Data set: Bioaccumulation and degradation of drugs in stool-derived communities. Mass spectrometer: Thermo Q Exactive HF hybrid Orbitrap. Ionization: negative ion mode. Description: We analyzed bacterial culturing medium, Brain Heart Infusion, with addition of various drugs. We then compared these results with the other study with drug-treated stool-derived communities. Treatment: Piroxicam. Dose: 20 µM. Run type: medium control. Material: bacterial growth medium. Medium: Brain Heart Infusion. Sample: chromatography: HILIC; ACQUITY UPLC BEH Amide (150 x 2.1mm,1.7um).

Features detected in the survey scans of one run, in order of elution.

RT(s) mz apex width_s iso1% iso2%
120 368.194 4.5e5 3 - -
120 414.200 3.9e5 3 - -
120 363.129 3.3e5 3 - -
120 250.133 3.0e5 2 - -
120 378.217 2.8e5 4 - -
120 275.045 2.6e5 3 - -
120 439.293 2.5e5 5 30 -
120 198.077 2.4e5 3 - -
120 411.108 2.4e5 3 - -
120 271.145 2.3e5 2 - -
120 388.209 2.2e5 5 - -
120 169.098 2.1e5 2 - -
120 62.284 2.0e5 2 - -
120 431.192 2.0e5 3 - -
120 275.071 2.0e5 5 - -
120 404.171 1.8e5 3 - -
120 557.258 1.7e5 3 - -
120 590.251 1.6e5 3 - -
120 349.060 1.4e5 2 - -
120 258.052 1.4e5 3 - -
120 242.052 5.0e5 7 - -
120 367.105 4.8e5 4 19 -
120 216.930 3.5e5 6 - -
120 493.315 3.3e5 3 - -
120 299.034 2.8e5 3 - -
120 530.239 2.6e5 3 - -
120 198.088 2.6e5 2 - -
120 248.023 2.5e5 5 - -
120 399.225 1.9e5 3 - -
120 468.247 1.6e5 4 - -
120 360.196 1.6e5 3 - -
120 810.389 1.6e5 2 - -
120 366.109 1.3e5 5 - -
121 625.303 4.7e5 3 35 -
121 78.779 1.5e5 6 - -
121 427.293 1.3e5 4 - -
121 306.157 8.4e5 2 - -
121 631.248 1.4e5 4 - -
121 78.781 1.4e5 6 - -
122 214.083 1.5e6 3 - -
122 340.224 1.3e6 9 21 -
122 68.995 9.5e5 20 - -
122 60.793 4.2e5 3 - -
122 279.148 3.9e5 3 - -
122 372.157 3.8e5 4 30 -
122 60.792 3.8e5 3 - -
122 343.096 3.7e5 3 - -
122 354.141 3.6e5 4 16 -
122 458.263 3.4e5 2 - -
122 397.209 2.8e5 4 - -
122 244.169 2.8e5 3 - -
122 124.040 2.7e5 32 - -
122 306.167 2.5e5 3 - -
122 690.384 2.4e5 2 34 -
122 311.159 2.3e5 3 - -
122 225.052 1.9e5 6 - -
122 195.113 1.9e5 3 - -
122 199.181 1.8e5 3 - -
122 406.235 1.8e5 6 - -
122 418.256 1.5e5 3 - -
122 316.167 7.3e5 2 - -
122 582.315 3.9e5 2 33 -
122 113.008 1.9e5 6 - -
122 450.236 1.7e5 4 - -
123 346.141 4.4e5 3 23 -
123 212.093 2.9e5 3 - -
123 399.262 2.7e5 4 - -
123 489.272 1.8e5 6 46 -
123 538.361 1.6e5 3 - -
123 558.258 1.5e5 3 - -
123 289.104 1.4e5 5 - -
123 503.255 1.4e5 2 - -
123 443.204 1.3e5 2 - -
123 230.103 1.5e6 3 11 -
123 887.469 8.8e5 4 58 15
123 376.225 7.5e5 3 32 -
123 247.039 3.9e5 3 - -
123 314.172 1.4e5 7 - -
123 283.120 1.4e6 2 18 -
123 329.126 3.4e5 2 - -
123 390.167 2.4e5 3 - -
123 344.097 2.3e5 3 - -
124 192.077 8.2e5 2 - -
124 266.115 5.8e5 3 - -
124 235.120 5.4e5 2 - -
124 246.848 2.2e5 3 - -
124 439.140 2.1e5 4 - -
124 225.865 2.0e5 2 - -
124 496.314 1.8e5 3 - -
124 434.158 1.5e5 5 - -
124 226.862 1.2e6 2 - -
124 144.909 7.4e5 2 - -
124 523.124 2.7e5 3 - -
124 80.964 2.5e5 3 - -
124 268.032 2.3e5 5 - -
125 467.080 1.1e6 2 20 -
125 231.932 8.3e5 22 - -
125 165.076 6.9e5 3 - -
125 240.099 5.2e5 3 - -
125 412.209 4.8e5 3 20 -
